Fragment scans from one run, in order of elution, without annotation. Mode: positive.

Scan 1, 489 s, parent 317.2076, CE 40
300.9485:0.01
317.2072:1.00

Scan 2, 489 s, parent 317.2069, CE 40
213.5598:0.04
300.9696:0.01
317.2066:1.00

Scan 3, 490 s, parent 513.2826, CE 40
57.0298:0.39
64.9781:0.48
77.1113:0.29
90.9774:0.76
113.0575:0.79
211.0586:1.00
300.9713:0.61
423.2154:0.55
485.8122:0.39
495.3313:0.32

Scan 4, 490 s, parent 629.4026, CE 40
69.9309:0.03
69.9346:0.03
81.0702:0.02
203.0535:0.09
214.7490:0.20
214.7751:0.06
300.9512:0.05
351.8918:0.02
420.6824:0.02
629.3978:1.00

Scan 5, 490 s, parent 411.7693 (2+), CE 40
86.0969:0.73
124.9999:0.24
163.0154:0.27
319.1942:1.00
321.2101:0.50
337.2046:0.65
339.2205:0.80
343.2218:0.31
502.3286:0.59
504.3447:0.68

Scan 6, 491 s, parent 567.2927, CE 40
62.9823:0.07
63.0298:0.03
90.9771:0.35
158.9641:0.19
226.9516:0.34
294.9380:0.03
300.9638:0.07
362.9262:0.08
499.2057:0.06
567.2903:1.00

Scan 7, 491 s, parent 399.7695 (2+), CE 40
56.9655:0.19
86.0969:0.58
124.9998:0.19
163.0156:0.23
214.6819:0.17
319.1938:0.17
321.2099:0.61
339.2205:1.00
478.3288:0.88
479.3323:0.32

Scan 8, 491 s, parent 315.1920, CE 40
84.9600:0.01
158.9280:0.01
204.9324:0.01
232.9278:0.02
246.9447:0.01
250.9379:0.01
282.9046:0.03
300.9561:0.03
301.0592:0.05
315.1910:1.00

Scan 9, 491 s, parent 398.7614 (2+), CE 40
86.0969:0.57
125.0000:0.21
163.0156:0.22
213.8670:0.23
319.1944:0.69
321.2103:0.35
337.2049:0.50
339.2206:0.48
478.3290:1.00
479.3325:0.19

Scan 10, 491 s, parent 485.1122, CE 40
53.8995:0.03
53.9025:0.03
90.9770:0.04
214.2238:0.04
214.2483:0.22
300.9678:0.07
453.1695:0.03
453.3001:0.03
453.3700:0.03
485.1126:1.00

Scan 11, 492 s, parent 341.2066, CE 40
56.9654:0.01
90.9773:0.02
204.9577:0.01
215.7666:0.01
291.1640:0.01
300.9557:0.01
309.1748:0.04
310.1718:0.01
327.1850:0.03
341.2059:1.00

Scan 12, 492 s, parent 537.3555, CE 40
53.0349:0.02
53.0381:0.02
127.0365:0.01
282.2792:0.03
300.9548:0.02
477.3332:1.00
478.3373:0.06
495.3446:0.01
518.3604:0.02
537.3527:0.64

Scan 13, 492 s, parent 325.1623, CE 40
56.9656:0.08
64.9782:0.02
71.9525:0.01
176.1071:0.05
293.1785:0.13
300.9551:0.04
308.2673:0.01
311.1891:0.31
312.1933:0.01
325.1628:1.00

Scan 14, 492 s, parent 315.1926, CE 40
62.9824:0.01
84.9599:0.01
158.9272:0.01
232.9281:0.01
282.9052:0.01
285.0300:0.01
300.9617:0.01
301.0596:0.02
315.1917:1.00

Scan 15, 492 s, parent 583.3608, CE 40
64.9776:0.01
90.9770:0.01
203.1623:0.01
215.1444:0.09
285.1312:0.01
300.9792:0.02
311.1289:0.01
417.8861:0.01
512.0839:0.01
583.3597:1.00

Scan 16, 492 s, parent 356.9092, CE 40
73.0474:0.11
90.9771:1.00
91.0582:0.09
215.2426:0.17
220.9346:0.59
288.9219:0.64
311.1874:0.12
319.2234:0.09
320.2575:0.17
325.2012:0.08

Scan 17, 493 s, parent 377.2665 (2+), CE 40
53.0029:0.03
55.0549:0.02
57.0706:1.00
58.0739:0.02
69.0705:0.02
71.0862:0.60
85.1017:0.35
111.0443:0.44
213.9245:0.10
377.2670:0.26

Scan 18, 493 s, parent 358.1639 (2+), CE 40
67.0549:0.06
81.0704:0.05
93.0704:0.06
131.0016:0.17
147.0308:0.07
149.0122:0.10
277.1379:0.16
293.0542:0.08
317.1789:0.06
358.1638:1.00

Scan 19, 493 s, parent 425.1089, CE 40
62.9823:0.02
81.0701:0.02
90.9771:0.52
95.0858:0.02
220.9347:0.27
288.9221:0.43
289.1747:0.07
289.9245:0.02
365.1931:0.02
425.1085:1.00

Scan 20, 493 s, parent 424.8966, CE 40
62.9821:0.03
81.0703:0.04
90.9771:1.00
95.0856:0.03
220.9347:0.51
288.9221:0.83
289.1750:0.14
300.9573:0.09
365.1928:0.03
393.2319:0.03

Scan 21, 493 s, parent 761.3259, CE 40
60.0815:0.04
71.0736:0.02
86.0969:0.20
98.9844:0.02
104.1074:0.02
124.9999:0.18
184.0733:1.00
185.0770:0.06
300.9665:0.01

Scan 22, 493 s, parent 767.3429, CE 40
62.3734:0.13
62.3766:0.11
87.3087:0.09
154.6451:0.11
216.5720:1.00
263.6978:0.11
300.9545:0.19
502.9668:0.12
699.3606:0.22

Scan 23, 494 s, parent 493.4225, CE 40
90.9771:0.60
185.0430:0.03
220.9346:0.30
288.8855:0.04
288.9218:0.74
289.1732:0.04
289.9253:0.03
300.9505:0.06
461.2894:0.04
493.4222:1.00

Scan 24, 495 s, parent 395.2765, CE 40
69.0704:0.01
81.0702:0.01
95.0858:0.01
105.0701:0.01
107.0855:0.01
109.1011:0.01
147.1168:0.01
159.1164:0.01
300.9705:0.02
395.2763:1.00

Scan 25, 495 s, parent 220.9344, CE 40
58.0659:0.34
74.0607:0.01
81.0704:0.02
90.9770:1.00
96.0812:0.02
138.0916:0.03
146.0600:0.01
148.0753:0.02
160.0755:0.03
217.8592:0.03

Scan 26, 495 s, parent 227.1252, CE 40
90.9770:1.00
158.9641:0.18
227.1258:0.15

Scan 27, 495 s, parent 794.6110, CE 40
67.0784:0.01
86.0970:0.01
146.9831:0.01
198.9747:0.08
215.9644:0.04
215.9912:0.07
300.9521:0.03
360.2976:0.01
484.3260:0.04
794.6154:1.00

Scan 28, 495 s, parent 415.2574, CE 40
90.9771:0.09
107.0491:0.06
119.0857:0.78
155.0425:0.19
288.9224:0.07
300.9566:0.11
339.2219:0.08
344.9753:0.06
398.2289:0.11
415.2517:1.00

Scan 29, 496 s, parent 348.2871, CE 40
215.2902:0.03
348.2870:1.00

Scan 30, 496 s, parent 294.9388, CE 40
90.9771:1.00
158.9641:0.53
213.7587:0.17
213.7852:0.22
226.9518:0.21
249.1274:0.22
252.0770:0.12
262.1001:0.11
277.1219:0.31
277.2164:0.09

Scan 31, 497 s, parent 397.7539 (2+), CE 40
86.0970:0.48
149.0234:0.57
163.0157:0.18
215.9074:0.25
317.1789:1.00
318.1833:0.20
319.1946:0.45
335.1906:0.19
337.2054:0.34
478.3290:0.87

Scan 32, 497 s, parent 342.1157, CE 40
62.9823:0.02
84.9603:0.01
90.9770:0.01
283.2633:0.02
300.9754:0.01
310.1691:0.01
311.1888:0.01
325.2119:0.02
329.1986:0.01
342.1159:1.00

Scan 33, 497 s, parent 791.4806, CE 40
87.9436:0.05
87.9497:0.05
95.0859:0.05
124.9378:0.09
198.9743:1.00
216.9861:0.07
300.9729:0.06
461.2058:0.06
511.2891:0.10
535.2913:0.16

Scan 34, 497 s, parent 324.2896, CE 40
57.0707:0.29
67.0548:0.36
69.0705:0.25
81.0704:0.60
95.0861:0.44
109.1018:0.33
176.1071:0.35
214.1940:0.59
307.2634:1.00
324.2873:0.72

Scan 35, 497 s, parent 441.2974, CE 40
55.0550:0.04
81.0703:0.04
90.9770:0.08
93.0703:0.04
95.0860:0.07
97.0652:0.06
109.0653:0.06
244.1317:0.06
300.9771:0.08
441.2982:1.00

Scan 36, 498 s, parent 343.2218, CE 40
62.9824:0.01
300.9751:0.01
325.2105:0.01
343.2214:1.00

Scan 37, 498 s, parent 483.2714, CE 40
80.9482:0.02
90.9768:0.03
181.0472:0.06
288.9209:0.03
300.9422:0.05
300.9855:0.05
325.2140:0.02
423.2102:0.02
451.3174:0.08
483.2704:1.00

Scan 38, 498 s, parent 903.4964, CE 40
124.9379:0.06
142.9477:0.04
265.0089:0.03
268.9803:0.05
286.9904:1.00
300.9661:0.08
303.2271:0.02
305.0011:0.06
461.2027:0.09
903.4943:0.44

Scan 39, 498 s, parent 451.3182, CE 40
64.9780:0.05
90.9768:0.03
300.9468:0.07
300.9886:0.05
312.0737:0.04
315.1909:0.05
355.1820:0.03
365.2049:0.06
383.2145:0.06
451.3201:1.00

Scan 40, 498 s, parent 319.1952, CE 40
56.9655:1.00
110.9755:0.61
128.9856:0.33
217.2746:0.91
260.1124:0.47

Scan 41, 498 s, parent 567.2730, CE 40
63.0282:0.03
90.9771:0.47
158.9640:0.22
226.9515:0.45
294.9384:0.03
300.9431:0.03
301.0027:0.02
362.9263:0.10
549.2639:0.03
567.2756:1.00

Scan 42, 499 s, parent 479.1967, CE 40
86.0940:0.03
86.1006:0.02
90.9742:0.02
184.0708:0.02
216.9558:0.04
343.2215:1.00
344.2245:0.07
379.1873:0.09
411.2081:0.05
435.2629:0.07

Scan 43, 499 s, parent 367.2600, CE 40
56.9656:0.16
239.0959:0.09
241.1114:0.08
253.1110:0.10
321.2281:0.09
335.1898:0.67
336.1930:0.09
353.1998:1.00
354.2022:0.14
367.2608:0.72

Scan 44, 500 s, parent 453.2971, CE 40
64.9780:0.06
136.9313:0.05
154.9415:0.04
172.9530:0.03
215.8555:0.24
300.9458:0.05
317.2086:0.15
421.1588:0.03
439.1674:0.09
453.2982:1.00

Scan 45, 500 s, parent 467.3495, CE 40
64.9781:0.38
194.9360:0.23
262.9215:0.40
300.9442:0.22
341.2060:0.17
421.1581:0.35
435.2864:0.31
435.3502:0.16
439.1680:1.00
453.3577:0.14

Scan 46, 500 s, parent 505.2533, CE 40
62.9824:0.32
86.0969:0.08
124.9997:0.03
163.0155:0.04
203.0291:0.15
300.9443:0.03
347.1931:0.04
445.1963:0.10
463.2047:0.03
505.2521:1.00

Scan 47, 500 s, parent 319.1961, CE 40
56.9655:0.49
215.2675:1.00
300.9684:0.52

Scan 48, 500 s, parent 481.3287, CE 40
90.9774:0.04
184.0742:0.10
185.0777:0.04
214.0980:0.15
214.1243:0.17
300.9648:0.09
343.2238:0.05
345.2278:0.15
449.3460:0.22
481.3349:1.00

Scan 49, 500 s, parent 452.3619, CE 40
64.9783:0.04
154.9406:0.03
186.0657:0.04
214.0733:0.05
214.1126:0.10
214.1497:0.03
300.9624:0.04
317.2089:0.09
439.1684:0.08
452.3674:1.00

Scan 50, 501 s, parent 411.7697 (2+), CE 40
86.0969:0.23
163.0155:0.09
319.1943:0.35
321.2097:0.18
337.2048:0.24
339.2204:0.26
343.2217:1.00
344.2252:0.24
502.3289:0.21
504.3438:0.23

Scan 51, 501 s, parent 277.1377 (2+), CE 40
79.0548:0.08
93.0704:0.09
95.0859:0.08
119.0855:0.09
131.0015:0.23
147.0308:0.29
149.0121:0.18
156.0360:0.22
260.2093:0.11
277.1372:1.00

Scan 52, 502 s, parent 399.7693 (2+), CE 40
56.9655:0.22
86.0969:0.56
124.9999:0.19
163.0153:0.21
215.8901:0.19
321.2099:0.64
339.2204:1.00
340.2234:0.20
478.3288:0.92
479.3315:0.33

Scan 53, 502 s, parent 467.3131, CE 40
64.9781:0.12
184.0731:0.11
194.9360:0.09
213.8623:0.41
262.9230:0.15
300.9664:0.10
421.1568:0.09
435.2862:0.16
439.1674:0.31
467.3145:1.00

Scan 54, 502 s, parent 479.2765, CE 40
86.0943:0.03
90.9745:0.03
300.9579:0.04
343.2216:1.00
344.2257:0.09
379.1866:0.03
411.2060:0.07
435.2619:0.07
447.2488:0.06
461.2724:0.02

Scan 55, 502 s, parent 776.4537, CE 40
136.9310:0.63
154.9416:0.67
172.9526:0.35
210.9686:0.31
214.0286:1.00
300.9778:0.29
453.1693:0.54
471.1815:0.32
473.1961:0.44
776.4536:0.42

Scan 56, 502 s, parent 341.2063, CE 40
57.0705:0.01
90.9769:0.02
214.9713:0.02
214.9966:0.01
300.9736:0.01
323.1920:0.01
341.2057:1.00

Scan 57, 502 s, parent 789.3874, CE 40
184.0733:0.11
203.0531:0.09
300.9420:0.09
300.9854:0.11
365.1052:0.90
627.3354:0.45
627.4461:0.05
628.3393:0.05
710.1617:0.05
789.3852:1.00

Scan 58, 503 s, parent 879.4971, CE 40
124.9376:0.06
142.9477:0.02
184.0742:0.03
268.9793:0.07
286.9903:1.00
300.9530:0.02
305.0015:0.05
437.2042:0.03
461.2032:0.05
879.4963:0.34

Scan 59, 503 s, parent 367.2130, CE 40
56.9655:0.15
213.0802:0.09
231.0910:0.05
239.0956:0.06
323.1896:0.05
335.1896:0.92
336.1920:0.09
353.1998:1.00
354.2043:0.09
367.2174:0.94

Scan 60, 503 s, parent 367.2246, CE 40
56.9656:0.18
213.0799:0.11
239.0959:0.05
253.1109:0.05
317.1793:0.05
335.1894:0.97
336.1923:0.11
353.1999:1.00
354.2028:0.11
367.2238:0.96

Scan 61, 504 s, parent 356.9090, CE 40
73.0473:0.12
90.9770:1.00
91.0578:0.11
142.9389:0.06
216.1532:0.16
220.9344:0.56
287.0082:0.07
288.9219:0.64
325.2054:0.04
343.2153:0.04

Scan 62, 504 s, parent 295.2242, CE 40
56.9656:0.04
57.0707:0.04
67.0549:0.04
81.0705:0.06
90.9771:1.00
158.9641:0.53
226.9517:0.20
277.2166:0.04
281.1425:0.07
295.2242:0.61

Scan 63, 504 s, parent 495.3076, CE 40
55.0321:0.02
55.0349:0.03
64.9777:0.02
90.9762:0.04
184.0721:0.04
213.7615:0.17
213.7877:0.08
300.9696:0.07
427.1677:0.04
495.3042:1.00

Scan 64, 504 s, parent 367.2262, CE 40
56.9655:0.13
213.0800:0.14
229.0754:0.06
231.0900:0.07
323.1901:0.06
335.1894:1.00
336.1931:0.13
353.1998:0.99
354.2021:0.10
367.2252:0.87

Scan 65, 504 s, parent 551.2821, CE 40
90.9771:0.05
124.9376:0.03
198.9742:0.23
213.8943:0.05
213.9190:0.23
220.9377:0.02
278.8962:0.03
288.9229:0.05
300.9661:0.08
551.2856:1.00

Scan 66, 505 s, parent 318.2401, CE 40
56.9655:0.03
60.0450:0.01
110.9760:0.01
144.1686:0.01
218.1505:0.01
256.2662:0.01
280.0139:0.01
300.9696:0.03
301.2136:0.02
318.2410:1.00

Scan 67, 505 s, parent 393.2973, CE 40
64.9781:0.03
80.9481:0.01
90.9772:0.02
213.7927:0.08
213.8190:0.08
281.1734:0.01
300.9447:0.02
300.9837:0.02
324.8933:0.03
393.2996:1.00

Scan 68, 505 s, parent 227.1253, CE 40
90.9770:1.00
158.9641:0.18
227.1242:0.14

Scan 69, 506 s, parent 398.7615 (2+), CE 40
64.9781:0.25
86.0969:0.61
124.9999:0.23
262.9226:0.26
317.1789:0.23
319.1942:0.71
321.2102:0.34
337.2047:0.49
339.2206:0.52
478.3287:1.00

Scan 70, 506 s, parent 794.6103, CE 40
86.0967:0.01
146.9818:0.01
198.9744:0.06
203.0522:0.01
217.8528:0.02
217.8784:0.04
239.1145:0.01
300.9650:0.02
484.3243:0.04
794.6133:1.00

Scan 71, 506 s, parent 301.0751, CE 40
245.0791:1.00

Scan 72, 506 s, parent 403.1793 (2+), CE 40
90.9771:0.18
98.9756:0.10
215.7733:0.18
215.7995:0.11
274.2149:0.14
313.1487:0.17
321.2257:0.11
322.1535:0.63
322.6560:0.22
403.1814:1.00

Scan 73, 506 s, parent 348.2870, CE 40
56.9656:0.01
82.9455:0.01
300.9795:0.01
302.2457:0.01
317.1781:0.02
335.1894:0.01
348.2873:1.00

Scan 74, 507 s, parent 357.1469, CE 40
73.0475:0.09
90.9771:0.47
91.0581:0.07
220.9346:0.26
270.9768:0.03
287.0080:0.06
288.9221:0.30
300.9475:0.04
329.2151:0.02
357.1473:1.00

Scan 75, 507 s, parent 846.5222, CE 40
71.0739:0.14
86.0970:0.33
106.1232:0.10
146.9816:0.63
184.0739:0.23
238.2420:0.11
300.9449:0.40
300.9877:0.27
719.4520:0.25
778.5364:1.00

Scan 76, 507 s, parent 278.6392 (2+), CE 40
67.0549:0.33
81.0704:0.39
95.0859:0.39
129.5243:0.34
149.0233:0.40
184.0734:0.37
232.9282:0.54
240.0991:0.55
278.6391:1.00
317.1786:0.70

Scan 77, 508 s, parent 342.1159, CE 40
56.9655:0.01
90.9772:0.05
181.0497:0.01
274.2140:0.05
283.2631:0.01
300.9701:0.02
310.1740:0.02
324.1995:0.01
328.1878:0.02
342.1161:1.00

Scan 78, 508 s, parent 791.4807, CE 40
67.0549:0.04
81.0705:0.04
95.0861:0.05
124.9381:0.08
176.9932:0.06
198.9744:1.00
215.8145:0.16
216.9858:0.06
511.2885:0.07
535.2928:0.08

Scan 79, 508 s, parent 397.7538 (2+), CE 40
86.0970:0.46
125.0003:0.13
163.0156:0.16
213.3453:0.33
317.1789:1.00
318.1826:0.16
319.1941:0.35
335.1893:0.20
337.2050:0.22
478.3293:0.77

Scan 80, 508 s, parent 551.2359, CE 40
90.9769:0.04
124.9376:0.12
142.9478:0.03
198.9741:1.00
198.9958:0.03
216.9855:0.07
220.9346:0.02
288.9210:0.04
300.9723:0.08
459.1854:0.07

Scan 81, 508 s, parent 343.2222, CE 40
83.0859:0.01
90.9766:0.01
181.0496:0.02
240.2318:0.02
300.9500:0.01
325.2116:0.01
343.2203:1.00

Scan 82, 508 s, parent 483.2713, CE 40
64.9781:0.02
90.9768:0.06
146.9819:0.04
181.0471:0.13
216.1204:0.14
220.9349:0.03
288.9215:0.05
423.2134:0.04
465.2944:0.02
483.2726:1.00

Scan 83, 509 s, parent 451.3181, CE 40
64.9781:0.03
214.9910:0.08
215.0173:0.14
263.2990:0.02
269.9988:0.02
300.9798:0.03
315.1902:0.13
451.3199:1.00

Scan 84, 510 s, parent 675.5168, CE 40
75.0367:0.04
75.0548:0.04
214.2198:0.51
300.9750:0.12
337.2344:0.13
385.7901:0.04
393.2587:0.04
513.3038:0.34
514.3048:0.05
675.5159:1.00

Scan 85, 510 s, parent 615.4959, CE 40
81.0706:0.05
95.0860:0.05
109.0802:0.03
119.8591:0.03
300.9658:0.11
316.9676:0.04
337.7961:0.04
359.1710:0.08
453.5568:0.04
615.4941:1.00

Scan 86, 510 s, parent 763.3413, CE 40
86.0970:0.23
98.9758:0.11
125.0000:0.19
170.9968:0.08
184.0734:1.00
185.0770:0.28
186.0781:0.15
215.8248:0.16
321.0494:0.15
717.3342:0.09

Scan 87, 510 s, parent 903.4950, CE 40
124.9372:0.05
142.9477:0.03
268.9797:0.07
286.9902:1.00
300.9312:0.05
300.9835:0.08
304.9989:0.05
461.2039:0.07
633.3934:0.03
903.4994:0.46

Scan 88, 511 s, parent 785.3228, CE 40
60.0815:0.04
71.0736:0.02
86.0969:0.21
87.1004:0.01
98.9846:0.02
104.1072:0.02
125.0000:0.18
184.0734:1.00
185.0770:0.05
300.9499:0.02

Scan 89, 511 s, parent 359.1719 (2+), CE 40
98.9756:0.05
131.0016:0.13
147.0307:0.20
149.0121:0.08
156.0359:0.13
158.9964:0.05
228.0572:0.07
278.1456:0.15
293.0541:0.05
359.1716:1.00

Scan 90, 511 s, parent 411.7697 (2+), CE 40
86.0969:0.70
124.9999:0.23
163.0154:0.28
319.1944:1.00
320.1980:0.18
321.2101:0.53
337.2048:0.67
339.2206:0.75
502.3289:0.61
504.3442:0.64

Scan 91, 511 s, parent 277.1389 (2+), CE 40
67.0549:0.10
79.0548:0.08
81.0704:0.09
93.0703:0.10
131.0016:0.26
147.0307:0.14
149.0122:0.24
156.0362:0.08
196.1114:0.08
277.1376:1.00

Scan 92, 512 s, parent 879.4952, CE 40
124.9372:0.07
215.7612:0.10
268.9803:0.07
286.9903:1.00
300.9508:0.03
300.9871:0.03
304.9995:0.04
437.2071:0.03
461.2032:0.06
879.4971:0.40

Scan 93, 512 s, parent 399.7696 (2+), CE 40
56.9655:0.20
86.0969:0.54
124.9999:0.17
163.0156:0.20
319.1926:0.15
321.2099:0.58
339.2206:1.00
340.2247:0.17
478.3288:0.83
479.3322:0.30

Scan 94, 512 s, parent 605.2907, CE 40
61.0850:0.14
61.9039:0.12
84.9466:0.12
268.8965:0.11
300.9609:0.71
514.2209:0.14
537.3021:1.00

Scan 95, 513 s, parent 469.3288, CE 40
135.0019:0.04
146.9811:0.04
184.0728:0.04
214.9122:0.08
214.9383:0.19
300.9736:0.06
329.1680:0.04
437.0761:0.05
437.2967:0.03
469.3242:1.00

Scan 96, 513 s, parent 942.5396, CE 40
230.0563:0.33
231.9790:0.34
300.9413:1.00
300.9918:0.57
357.8969:0.31
710.2884:0.33
747.4968:0.37
806.5612:0.97
872.1194:0.33

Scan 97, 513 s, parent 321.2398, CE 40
56.9655:0.02
215.1814:0.04
215.2067:0.01
261.1724:0.01
279.1837:0.02
290.1778:0.01
293.2111:0.02
300.9659:0.01
308.1904:0.04
321.2390:1.00

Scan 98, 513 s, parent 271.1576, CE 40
56.9655:0.37
71.9525:0.08
72.9601:0.04
84.9600:0.04
135.0028:0.21
239.1320:0.10
257.0341:0.06
257.1424:1.00
258.1459:0.06
271.1559:0.08

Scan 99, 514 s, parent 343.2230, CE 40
56.9654:0.02
90.9767:0.03
181.0491:0.05
240.2326:0.03
275.2179:0.02
293.1786:0.01
300.9529:0.08
300.9953:0.02
311.1887:0.06
343.2216:1.00

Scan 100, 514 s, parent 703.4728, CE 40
203.0519:0.10
214.0851:0.51
259.0774:0.08
365.1054:0.08
366.1066:0.08
367.1084:0.08
539.3174:0.21
540.3220:0.35
541.3245:1.00
542.3205:0.08

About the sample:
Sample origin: Triticum aestivum
Instrument: Thermo Q Exactive HF-X Orbitrap
Sample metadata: extract: 80% methanol; strain: Zhoumai 22; material: grain; method: positive polarity, C18; sample source: wheat grains; cultivar: ZM22
Title: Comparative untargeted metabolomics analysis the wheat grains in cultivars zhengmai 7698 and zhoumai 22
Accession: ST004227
